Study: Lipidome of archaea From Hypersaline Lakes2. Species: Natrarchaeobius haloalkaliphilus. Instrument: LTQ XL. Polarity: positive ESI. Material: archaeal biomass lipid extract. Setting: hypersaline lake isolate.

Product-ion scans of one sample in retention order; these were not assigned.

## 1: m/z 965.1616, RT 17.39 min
> 963.0102, int 27
> 947.6464, int 82
> 946.4117, int 45
> 945.3469, int 77
> 929.3904, int 46
> 928.3781, int 40
> 927.6605, int 37
> 842.9465, int 73
> 810.4737, int 44
> 774.6253, int 60
> 756.8947, int 29
> 724.3557, int 36
> 688.9284, int 31
> 670.9559, int 39
> 638.2449, int 52
> 620.2574, int 29
> 603.0701, int 28
> 584.8587, int 57
> 498.8701, int 40
> 345.2787, int 35
> 326.9620, int 100
> 240.9494, int 57

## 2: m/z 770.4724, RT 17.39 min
> 767.8622, int 2
> 754.4559, int 27
> 753.3980, int 100
> 751.6417, int 7
> 750.6791, int 6
> 736.5582, int 6
> 735.5297, int 19
> 606.5504, int 3
> 386.3929, int 4
> 385.2878, int 29
> 384.2004, int 29
> 368.4220, int 2

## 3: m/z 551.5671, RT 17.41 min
> 534.4090, int 2
> 533.3737, int 5
> 508.5031, int 4
> 507.5919, int 14
> 464.4862, int 6
> 463.3976, int 26
> 445.3381, int 2
> 419.4039, int 3
> 358.3414, int 10
> 357.1888, int 54
> 328.3167, int 12
> 327.2599, int 100
> 314.3508, int 5
> 313.2500, int 32
> 309.3264, int 13
> 265.2043, int 9
> 239.2612, int 6
> 221.2321, int 18
> 178.2242, int 2
> 177.2289, int 33
> 133.0486, int 35
> 117.1067, int 4

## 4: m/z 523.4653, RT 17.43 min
> 505.5631, int 3
> 503.4986, int 4
> 480.5693, int 4
> 479.5539, int 15
> 436.4973, int 5
> 435.4818, int 22
> 417.2698, int 3
> 391.2915, int 2
> 330.3184, int 13
> 329.2387, int 61
> 328.2473, int 13
> 327.2533, int 100
> 309.3177, int 10
> 286.2936, int 5
> 285.3152, int 32
> 265.0793, int 7
> 241.2831, int 6
> 239.2358, int 7
> 221.1907, int 22
> 197.2280, int 2
> 133.1196, int 42
> 125.1424, int 3

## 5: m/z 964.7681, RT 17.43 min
> 962.7424, int 38
> 947.5889, int 41
> 946.7747, int 78
> 945.8192, int 52
> 944.9022, int 92
> 929.4648, int 65
> 928.6035, int 53
> 911.1021, int 23
> 865.6062, int 21
> 757.2612, int 27
> 756.5904, int 23
> 691.6938, int 27
> 670.7440, int 60
> 646.2056, int 31
> 584.8618, int 26
> 535.0307, int 31
> 499.0090, int 59
> 431.2778, int 33
> 412.8545, int 66
> 345.1879, int 53
> 326.8918, int 100
> 241.1351, int 48

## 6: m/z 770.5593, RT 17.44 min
> 754.4232, int 33
> 753.3549, int 100
> 751.6965, int 7
> 750.6065, int 4
> 736.6407, int 5
> 735.5445, int 16
> 733.5132, int 2
> 606.5362, int 2
> 386.3519, int 4
> 385.3728, int 23
> 384.4079, int 24
> 368.4316, int 2
> 339.4192, int 8

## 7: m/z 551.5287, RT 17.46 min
> 533.5579, int 3
> 532.8887, int 3
> 508.5840, int 5
> 507.5696, int 15
> 464.5634, int 5
> 463.4968, int 25
> 445.3206, int 3
> 358.4162, int 13
> 357.2939, int 71
> 328.2537, int 14
> 327.3463, int 100
> 314.3019, int 6
> 313.2463, int 38
> 309.3214, int 12
> 283.2806, int 6
> 269.2530, int 9
> 265.1875, int 11
> 221.2314, int 21
> 178.1784, int 2
> 177.1378, int 31
> 117.1600, int 5

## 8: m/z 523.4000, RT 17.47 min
> 503.4594, int 3
> 480.4295, int 3
> 479.5258, int 16
> 436.4359, int 6
> 435.4161, int 22
> 330.3350, int 10
> 329.2999, int 52
> 328.3412, int 13
> 327.2567, int 100
> 309.2568, int 13
> 285.2641, int 35
> 283.3370, int 6
> 265.2682, int 11
> 221.1178, int 24
> 178.2259, int 3
> 177.1115, int 29
> 161.2095, int 3

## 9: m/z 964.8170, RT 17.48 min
> 947.7481, int 70
> 946.9398, int 100
> 945.8950, int 74
> 945.1169, int 68
> 929.5427, int 78
> 928.5298, int 47
> 927.4021, int 38
> 908.7554, int 35
> 898.1235, int 32
> 843.0369, int 25
> 688.4913, int 27
> 671.0226, int 31
> 638.1453, int 31
> 584.8701, int 43
> 517.3431, int 31
> 498.7401, int 47
> 449.2463, int 37
> 431.2490, int 41
> 412.9658, int 34
> 345.0696, int 38
> 326.8566, int 97
> 241.0183, int 63

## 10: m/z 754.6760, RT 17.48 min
> 737.6353, int 31
> 736.6503, int 100
> 735.5040, int 18
> 734.8030, int 4
> 593.6561, int 2
> 592.5284, int 15
> 575.6916, int 3
> 574.5093, int 11
> 370.4286, int 6

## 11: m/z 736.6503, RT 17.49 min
> 719.4886, int 4
> 718.5070, int 11
> 717.5300, int 23
> 716.9038, int 2
> 692.5809, int 3
> 691.5623, int 6
> 631.3634, int 3
> 575.7362, int 11
> 574.7003, int 32
> 559.6361, int 6
> 558.6885, int 24
> 557.6617, int 24
> 556.6564, int 100
> 554.9201, int 3
> 544.5845, int 5
> 543.4310, int 3
> 507.4672, int 3
> 366.4066, int 3
> 208.2363, int 78

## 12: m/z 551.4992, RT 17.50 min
> 533.3787, int 6
> 531.4185, int 3
> 508.5101, int 6
> 507.4456, int 18
> 464.4071, int 8
> 463.4479, int 24
> 358.2365, int 15
> 357.2487, int 71
> 328.3346, int 13
> 327.3133, int 100
> 313.3049, int 45
> 309.2686, int 15
> 283.2765, int 6
> 269.3050, int 11
> 265.2929, int 11
> 239.2604, int 5
> 221.2472, int 25
> 178.2303, int 3
> 177.1080, int 30
> 161.0516, int 2
> 134.1541, int 4
> 133.0866, int 46

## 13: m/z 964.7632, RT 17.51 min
> 948.3325, int 28
> 947.4957, int 42
> 946.6026, int 65
> 945.6724, int 37
> 944.8238, int 91
> 933.9443, int 26
> 930.4202, int 30
> 929.5500, int 60
> 928.6448, int 73
> 927.6611, int 52
> 817.4143, int 29
> 810.4529, int 36
> 774.2305, int 34
> 756.9263, int 43
> 671.0652, int 60
> 584.9310, int 52
> 412.8932, int 65
> 368.3962, int 31
> 363.2762, int 31
> 345.2940, int 41
> 326.7485, int 100
> 241.0315, int 60

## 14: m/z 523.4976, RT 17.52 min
> 504.8759, int 5
> 503.5894, int 4
> 480.4179, int 3
> 479.4928, int 14
> 436.3548, int 7
> 435.3617, int 23
> 417.3706, int 2
> 330.3260, int 11
> 329.3041, int 52
> 327.3386, int 100
> 309.2771, int 12
> 285.3021, int 36
> 283.2326, int 5
> 265.2433, int 11
> 241.2378, int 7
> 239.2228, int 7
> 221.2367, int 17
> 177.1795, int 24
> 161.1390, int 4
> 133.0947, int 41

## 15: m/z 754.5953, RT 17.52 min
> 737.6424, int 22
> 736.6808, int 100
> 735.4474, int 19
> 717.4734, int 2
> 593.5218, int 2
> 592.4774, int 12
> 575.7145, int 3
> 574.6448, int 12
> 370.4391, int 7
> 369.4243, int 45
> 368.4133, int 54

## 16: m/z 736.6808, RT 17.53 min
> 719.5536, int 4
> 718.6757, int 10
> 717.5467, int 21
> 716.8646, int 2
> 692.4330, int 5
> 691.5255, int 12
> 631.4971, int 2
> 575.6500, int 8
> 574.6044, int 34
> 559.7129, int 6
> 558.7286, int 18
> 557.7230, int 17
> 556.5945, int 100
> 544.6602, int 4
> 457.4742, int 3
> 209.2626, int 4

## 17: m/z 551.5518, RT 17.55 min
> 533.4939, int 7
> 508.5186, int 4
> 507.5136, int 19
> 464.5407, int 5
> 463.4160, int 22
> 358.2713, int 14
> 357.2030, int 73
> 328.2625, int 15
> 327.2866, int 100
> 314.3498, int 6
> 313.3781, int 39
> 309.3141, int 11
> 269.3210, int 14
> 265.2178, int 10
> 239.1709, int 5
> 225.1906, int 3
> 222.2572, int 3
> 221.2430, int 27
> 177.1029, int 31
> 134.1505, int 3
> 133.1305, int 42
> 117.1433, int 5

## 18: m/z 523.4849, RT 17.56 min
> 505.4402, int 5
> 503.5911, int 4
> 480.5621, int 2
> 479.5117, int 16
> 436.5036, int 4
> 435.5078, int 25
> 391.3974, int 3
> 330.3886, int 10
> 329.3017, int 57
> 328.2979, int 15
> 327.3068, int 100
> 309.2966, int 12
> 286.2891, int 4
> 285.3071, int 33
> 283.1229, int 6
> 265.1718, int 14
> 241.1856, int 8
> 239.2599, int 6
> 221.0964, int 17
> 178.1240, int 2
> 177.2171, int 31
> 117.1253, int 5

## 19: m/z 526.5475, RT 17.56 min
> 510.4969, int 26
> 509.4576, int 100
> 508.3831, int 16
> 507.4006, int 43
> 506.6773, int 5
> 421.3147, int 5
> 328.3029, int 2
> 327.2601, int 10

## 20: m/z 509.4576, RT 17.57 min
> 507.3275, int 24
> 491.2696, int 5
> 490.3728, int 17
> 489.3800, int 44
> 465.4245, int 10
> 464.4778, int 5
> 463.4119, int 15
> 403.2871, int 9
> 377.3894, int 7
> 328.3953, int 14
> 327.3160, int 100
> 316.3309, int 7
> 315.2773, int 31
> 309.2488, int 10
> 271.2613, int 18
> 265.2281, int 8
> 239.1884, int 5
> 226.9666, int 5
> 221.2530, int 15
> 177.1931, int 22
> 133.1370, int 34
> 117.1398, int 4

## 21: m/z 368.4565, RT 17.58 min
> 350.4178, int 100
> 315.3815, int 12
> 263.3117, int 2
> 251.2344, int 5
> 223.2594, int 2
> 217.2420, int 4
> 189.1666, int 3
> 185.2133, int 3
> 177.2206, int 2
> 135.1298, int 4

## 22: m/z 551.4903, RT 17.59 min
> 533.4730, int 8
> 507.5109, int 20
> 463.4479, int 24
> 445.2112, int 2
> 419.4800, int 4
> 358.3753, int 11
> 357.2292, int 69
> 328.3423, int 13
> 327.3211, int 100
> 314.3654, int 7
> 313.3221, int 36
> 309.3055, int 11
> 265.1584, int 8
> 239.3014, int 5
> 221.2793, int 18
> 177.2064, int 31
> 133.1328, int 40
> 117.1060, int 4

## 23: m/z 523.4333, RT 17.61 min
> 506.2440, int 2
> 505.3856, int 5
> 504.4444, int 3
> 503.7249, int 4
> 479.4183, int 18
> 436.4726, int 7
> 435.4867, int 18
> 417.2273, int 3
> 373.4360, int 4
> 330.3829, int 11
> 329.3083, int 58
> 327.2281, int 100
> 309.3158, int 13
> 286.2719, int 5
> 285.3004, int 29
> 283.2792, int 5
> 265.2797, int 12
> 239.2728, int 5
> 221.2137, int 19
> 177.1702, int 30
> 133.1002, int 33

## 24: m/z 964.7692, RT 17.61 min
> 962.6448, int 65
> 948.3412, int 29
> 947.0027, int 100
> 945.9197, int 69
> 945.2126, int 58
> 938.0021, int 23
> 929.5223, int 53
> 927.4319, int 56
> 919.8954, int 22
> 860.7634, int 26
> 794.1369, int 30
> 783.7974, int 39
> 757.0112, int 36
> 731.9924, int 24
> 704.7906, int 34
> 689.2188, int 49
> 671.1028, int 29
> 638.4714, int 26
> 431.4872, int 21
> 368.4254, int 28
> 345.2475, int 29
> 327.3158, int 22

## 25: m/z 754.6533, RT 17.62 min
> 737.6694, int 32
> 736.6518, int 100
> 735.6378, int 15
> 734.9334, int 5
> 593.5865, int 3
> 592.5659, int 10
> 591.9543, int 2
> 575.5743, int 2
> 574.5855, int 10
> 370.4416, int 7

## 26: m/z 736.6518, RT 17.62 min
> 719.7961, int 3
> 718.6309, int 9
> 717.4934, int 17
> 691.5340, int 12
> 688.2484, int 2
> 631.4279, int 3
> 575.7723, int 5
> 574.7004, int 36
> 559.7082, int 7
> 558.7035, int 21
> 557.7023, int 27
> 556.6631, int 100
> 544.7250, int 4
> 543.4880, int 2
> 443.4587, int 3
> 388.4233, int 2

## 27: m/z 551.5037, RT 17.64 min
> 533.4981, int 7
> 532.6060, int 2
> 531.5513, int 2
> 508.4569, int 6
> 507.5080, int 16
> 464.5266, int 6
> 463.4462, int 23
> 419.5060, int 4
> 358.2516, int 12
> 357.3183, int 65
> 328.3937, int 12
> 327.3710, int 100
> 313.3484, int 34
> 309.1863, int 12
> 283.3119, int 7
> 269.3095, int 9
> 265.2957, int 12
> 225.1931, int 2
> 221.2141, int 22
> 177.1857, int 29
> 133.1426, int 43
> 125.1657, int 4

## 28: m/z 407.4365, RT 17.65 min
> 389.3521, int 2
> 361.4032, int 25
> 360.4023, int 100

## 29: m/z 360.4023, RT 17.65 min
> 345.3924, int 21
> 343.3286, int 100
> 278.2460, int 40

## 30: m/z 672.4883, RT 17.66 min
> 655.6199, int 16
> 654.6517, int 100
> 653.5441, int 12
> 511.3674, int 6
> 510.3810, int 59
> 492.5402, int 24

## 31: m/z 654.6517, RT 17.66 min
> 637.4764, int 2
> 636.4529, int 8
> 635.2850, int 20
> 493.5627, int 5
> 477.8227, int 2
> 476.6965, int 18
> 475.5661, int 10
> 474.5450, int 69
> 462.5033, int 4
> 373.3387, int 6
> 208.2445, int 100

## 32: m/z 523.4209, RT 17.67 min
> 505.3459, int 4
> 503.4798, int 2
> 480.4639, int 3
> 479.3976, int 17
> 436.5266, int 3
> 435.4633, int 19
> 391.4644, int 4
> 330.3616, int 12
> 329.3153, int 51
> 328.3333, int 12
> 327.3348, int 100
> 309.2849, int 11
> 285.2425, int 35
> 283.2349, int 4
> 265.2618, int 12
> 255.2862, int 5
> 241.2852, int 11
> 239.1597, int 6
> 221.2237, int 21
> 177.1861, int 21
> 134.1770, int 4
> 133.0957, int 42

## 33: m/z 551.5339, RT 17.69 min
> 533.5683, int 6
> 532.6671, int 3
> 508.5540, int 6
> 507.5245, int 14
> 464.4557, int 6
> 463.3934, int 23
> 419.4861, int 3
> 358.3882, int 13
> 357.2561, int 66
> 328.2746, int 11
> 327.2901, int 100
> 313.3079, int 37
> 309.2371, int 12
> 283.2894, int 5
> 269.2801, int 14
> 265.2428, int 10
> 239.2470, int 5
> 225.0463, int 3
> 221.2219, int 18
> 177.1781, int 30
> 133.0871, int 43

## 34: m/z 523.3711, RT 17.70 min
> 505.6064, int 8
> 503.5142, int 4
> 480.4176, int 5
> 479.4464, int 17
> 436.5021, int 5
> 435.4997, int 26
> 391.2897, int 2
> 330.4023, int 12
> 329.2680, int 63
> 328.2625, int 16
> 327.2917, int 100
> 309.2863, int 14
> 286.3262, int 7
> 285.2944, int 43
> 283.2987, int 6
> 265.1706, int 13
> 239.2087, int 8
> 221.1956, int 20
> 178.1481, int 3
> 133.1508, int 41
> 117.0846, int 6
> 111.1478, int 2

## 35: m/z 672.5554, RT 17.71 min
> 655.6326, int 22
> 654.6136, int 100
> 653.4586, int 15
> 511.5072, int 8
> 510.3660, int 59
> 493.5853, int 5
> 492.5892, int 24

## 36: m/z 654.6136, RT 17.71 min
> 636.3532, int 9
> 635.3141, int 23
> 492.5284, int 41
> 477.4876, int 4
> 476.5213, int 23
> 475.5628, int 13
> 474.5472, int 100
> 421.2535, int 2
> 373.2428, int 11

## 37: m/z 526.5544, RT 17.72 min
> 510.4847, int 25
> 509.5349, int 100
> 507.4272, int 21
> 327.3260, int 8

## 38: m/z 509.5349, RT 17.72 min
> 507.5044, int 13
> 490.3328, int 6
> 489.3426, int 19
> 463.4500, int 10
> 422.4033, int 5
> 421.3370, int 23
> 403.2895, int 4
> 377.4385, int 3
> 328.3172, int 9
> 327.2734, int 100
> 316.2322, int 6
> 315.2991, int 45
> 309.2455, int 10
> 283.2603, int 6
> 265.0521, int 6
> 239.1319, int 4
> 227.2563, int 5
> 221.1797, int 18
> 183.0697, int 3
> 177.1699, int 24
> 133.1449, int 30
> 126.9755, int 3

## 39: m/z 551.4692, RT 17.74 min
> 533.3655, int 10
> 531.6511, int 3
> 508.5871, int 5
> 507.5038, int 23
> 464.5409, int 7
> 463.4037, int 31
> 445.1695, int 3
> 419.4450, int 5
> 358.2657, int 13
> 357.2661, int 71
> 328.3677, int 16
> 327.2869, int 100
> 313.3635, int 45
> 309.2046, int 15
> 283.2934, int 11
> 265.2636, int 10
> 239.1390, int 6
> 225.1667, int 4
> 221.1997, int 28
> 178.1904, int 4
> 177.1431, int 38
> 133.0823, int 47

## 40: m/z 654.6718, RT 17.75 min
> 644.6682, int 2
> 637.4254, int 2
> 636.5311, int 8
> 635.4015, int 22
> 617.4316, int 2
> 493.6020, int 3
> 492.5744, int 30
> 477.6875, int 4
> 476.5831, int 15
> 475.5058, int 10
> 474.4457, int 78
> 374.3544, int 2
> 373.3492, int 10
> 209.1823, int 8
> 208.2198, int 100

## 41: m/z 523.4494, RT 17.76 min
> 505.3590, int 8
> 504.4020, int 5
> 487.5876, int 5
> 479.5295, int 12
> 436.4920, int 3
> 435.4659, int 23
> 391.4067, int 3
> 330.2209, int 14
> 329.3034, int 48
> 327.3829, int 100
> 309.1718, int 13
> 286.3369, int 6
> 284.7350, int 3
> 283.2602, int 4
> 265.2614, int 12
> 255.2961, int 3
> 241.2870, int 8
> 239.1752, int 6
> 221.2766, int 14
> 195.1937, int 4
> 177.1815, int 28
> 133.1534, int 42

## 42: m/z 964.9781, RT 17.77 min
> 962.3847, int 19
> 949.4885, int 22
> 947.4670, int 73
> 946.4595, int 43
> 945.5369, int 100
> 930.7125, int 25
> 929.5593, int 38
> 928.7757, int 20
> 927.6458, int 19
> 906.0057, int 18
> 875.9345, int 24
> 843.1412, int 17
> 757.0687, int 19
> 691.8689, int 16
> 552.3294, int 19
> 465.0882, int 16
> 438.0141, int 15
> 431.1006, int 19
> 368.4399, int 16
> 326.7786, int 41
> 259.2537, int 16
> 240.7474, int 31

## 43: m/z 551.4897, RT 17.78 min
> 534.6069, int 3
> 533.4219, int 13
> 532.2278, int 3
> 531.2867, int 2
> 508.4659, int 7
> 507.5355, int 22
> 464.4047, int 5
> 463.5009, int 27
> 445.3402, int 3
> 358.2102, int 12
> 357.2980, int 64
> 328.3503, int 10
> 327.3035, int 100
> 313.3542, int 39
> 309.1613, int 13
> 283.2945, int 7
> 265.2446, int 11
> 239.2427, int 6
> 221.2529, int 22
> 177.1224, int 27
> 155.0911, int 3
> 133.1223, int 39

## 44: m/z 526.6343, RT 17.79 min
> 510.4201, int 28
> 509.3981, int 100
> 507.3449, int 14
> 327.3046, int 7

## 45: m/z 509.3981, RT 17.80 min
> 507.4393, int 5
> 490.4429, int 3
> 489.3315, int 10
> 465.4717, int 11
> 463.4283, int 3
> 421.4831, int 19
> 403.1499, int 3
> 328.3498, int 17
> 327.2476, int 100
> 316.3873, int 8
> 315.3044, int 43
> 309.3850, int 8
> 283.2903, int 4
> 271.2193, int 20
> 265.2915, int 9
> 227.0807, int 6
> 223.2788, int 2
> 221.2003, int 17
> 183.1916, int 4
> 134.1621, int 2
> 133.0836, int 35
> 125.0990, int 3

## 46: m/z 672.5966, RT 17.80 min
> 655.5476, int 25
> 654.5568, int 100
> 653.3586, int 14
> 620.8912, int 5
> 511.4293, int 8
> 510.4307, int 60
> 492.5747, int 24

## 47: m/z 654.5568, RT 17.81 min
> 637.5488, int 5
> 636.4586, int 16
> 635.3198, int 25
> 618.5125, int 3
> 589.5731, int 4
> 493.5561, int 7
> 477.7068, int 3
> 476.7107, int 31
> 474.5101, int 100
> 374.3311, int 3
> 373.3782, int 11
> 372.7353, int 3
> 155.0614, int 2

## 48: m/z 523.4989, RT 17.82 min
> 506.3513, int 5
> 505.4564, int 21
> 504.4681, int 6
> 503.4678, int 4
> 487.4160, int 5
> 436.4944, int 8
> 435.4044, int 29
> 417.2920, int 4
> 391.4550, int 2
> 330.2690, int 8
> 329.2358, int 50
> 328.3240, int 22
> 327.2505, int 100
> 309.2862, int 12
> 286.2762, int 5
> 285.2704, int 42
> 265.3087, int 8
> 239.2428, int 6
> 221.2434, int 13
> 177.1749, int 31
> 133.1009, int 42
> 117.1187, int 5

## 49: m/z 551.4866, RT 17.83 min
> 534.5252, int 5
> 533.5760, int 9
> 531.4207, int 3
> 508.5309, int 4
> 507.5819, int 17
> 464.3912, int 5
> 358.4074, int 14
> 357.2717, int 63
> 328.3089, int 11
> 327.2365, int 100
> 314.2896, int 6
> 313.3873, int 32
> 309.3784, int 10
> 283.2599, int 4
> 265.2249, int 13
> 239.2936, int 4
> 222.2160, int 2
> 221.1579, int 18
> 178.1401, int 2
> 177.2029, int 27

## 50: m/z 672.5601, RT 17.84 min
> 655.6242, int 24
> 654.6245, int 100
> 653.3935, int 14
> 621.7086, int 3
> 620.8963, int 11
> 611.7215, int 3
> 511.5846, int 6
> 510.4912, int 51
> 493.5506, int 5
> 492.4782, int 21
> 259.1124, int 2

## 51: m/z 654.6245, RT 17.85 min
> 637.4778, int 6
> 636.3638, int 11
> 635.2885, int 25
> 493.7276, int 4
> 492.6002, int 29
> 476.4883, int 19
> 475.7053, int 8
> 474.5623, int 78
> 462.4403, int 3
> 388.4345, int 2
> 374.4475, int 3
> 373.4324, int 10
> 209.2064, int 6
> 208.2601, int 100

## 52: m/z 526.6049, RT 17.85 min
> 510.4884, int 28
> 509.5048, int 100
> 508.6551, int 7
> 507.4054, int 10
> 327.2880, int 5

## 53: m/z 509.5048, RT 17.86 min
> 507.3977, int 7
> 491.4096, int 3
> 489.3070, int 9
> 465.4189, int 11
> 463.5161, int 2
> 422.4931, int 3
> 421.4267, int 19
> 403.2756, int 4
> 328.3447, int 13
> 327.3435, int 100
> 316.3340, int 8
> 315.2101, int 40
> 309.2144, int 8
> 283.2037, int 6
> 265.2273, int 9
> 239.0751, int 4
> 227.2712, int 5
> 221.2362, int 20
> 183.2043, int 2
> 177.0773, int 22
> 133.1613, int 37
> 117.1454, int 6

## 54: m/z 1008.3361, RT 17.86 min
> 1006.6438, int 60
> 1005.6756, int 100
> 991.2293, int 33
> 989.9230, int 17
> 989.0899, int 46
> 988.0651, int 17
> 982.3210, int 24
> 973.6214, int 26
> 972.6761, int 22
> 935.6255, int 16
> 903.6341, int 15
> 842.9902, int 24
> 757.1788, int 34
> 671.1859, int 16
> 638.5388, int 25
> 603.4001, int 22
> 584.6772, int 26
> 517.3599, int 16
> 498.9686, int 50
> 412.9146, int 19
> 369.4409, int 16
> 240.8029, int 16

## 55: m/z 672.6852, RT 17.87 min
> 655.7508, int 30
> 654.6616, int 100
> 653.4743, int 17
> 621.8373, int 3
> 620.9404, int 16
> 612.5291, int 3
> 611.7238, int 3
> 511.4188, int 9
> 510.3901, int 54
> 492.5839, int 21
> 259.1404, int 3

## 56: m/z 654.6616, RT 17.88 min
> 646.4677, int 3
> 637.3983, int 5
> 636.3976, int 16
> 635.2798, int 31
> 492.5337, int 45
> 477.5434, int 4
> 476.5412, int 20
> 475.5760, int 9
> 474.5486, int 100
> 462.6584, int 8
> 374.4107, int 4
> 373.3154, int 13

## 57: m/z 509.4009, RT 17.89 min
> 507.2432, int 4
> 489.4388, int 8
> 466.4055, int 4
> 465.3200, int 10
> 421.4472, int 16
> 403.2831, int 3
> 377.3301, int 3
> 328.3641, int 13
> 327.2568, int 100
> 316.2187, int 4
> 315.3193, int 30
> 309.3399, int 9
> 283.2440, int 4
> 271.2092, int 28
> 265.2483, int 8
> 239.2601, int 4
> 227.1294, int 6
> 223.2429, int 2
> 221.2051, int 17
> 177.2045, int 28
> 125.1419, int 3

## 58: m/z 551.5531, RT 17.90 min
> 534.5891, int 3
> 533.5133, int 24
> 531.4207, int 3
> 508.4663, int 4
> 507.5096, int 16
> 464.5388, int 6
> 463.5462, int 17
> 358.3631, int 13
> 357.2274, int 66
> 328.3311, int 17
> 327.3214, int 100
> 314.3380, int 10
> 313.2561, int 41
> 309.3503, int 11
> 283.3365, int 10
> 270.3020, int 4
> 269.3355, int 20
> 265.1891, int 11
> 239.2465, int 7
> 225.1904, int 4
> 221.1429, int 21
> 133.0974, int 40

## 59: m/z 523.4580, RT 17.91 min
> 506.2850, int 5
> 505.5006, int 30
> 504.7989, int 5
> 503.5451, int 6
> 488.5494, int 5
> 487.3719, int 10
> 479.4844, int 13
> 435.3545, int 25
> 391.4464, int 3
> 330.2998, int 8
> 329.3120, int 51
> 328.3310, int 10
> 327.2458, int 100
> 309.1649, int 9
> 285.3259, int 28
> 283.3265, int 6
> 265.3285, int 9
> 240.9578, int 7
> 239.2584, int 6
> 221.2649, int 20
> 197.0717, int 3
> 177.1553, int 23

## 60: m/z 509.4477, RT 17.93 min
> 507.4412, int 4
> 491.5624, int 2
> 489.4074, int 8
> 465.5451, int 14
> 422.3285, int 5
> 421.3447, int 18
> 377.3551, int 4
> 328.2938, int 14
> 327.2746, int 100
> 316.2568, int 7
> 315.3039, int 44
> 309.2953, int 11
> 283.2108, int 4
> 271.3089, int 22
> 265.2000, int 9
> 239.1233, int 4
> 227.1594, int 7
> 221.2505, int 19
> 183.2227, int 3
> 177.2257, int 21
> 111.1070, int 2
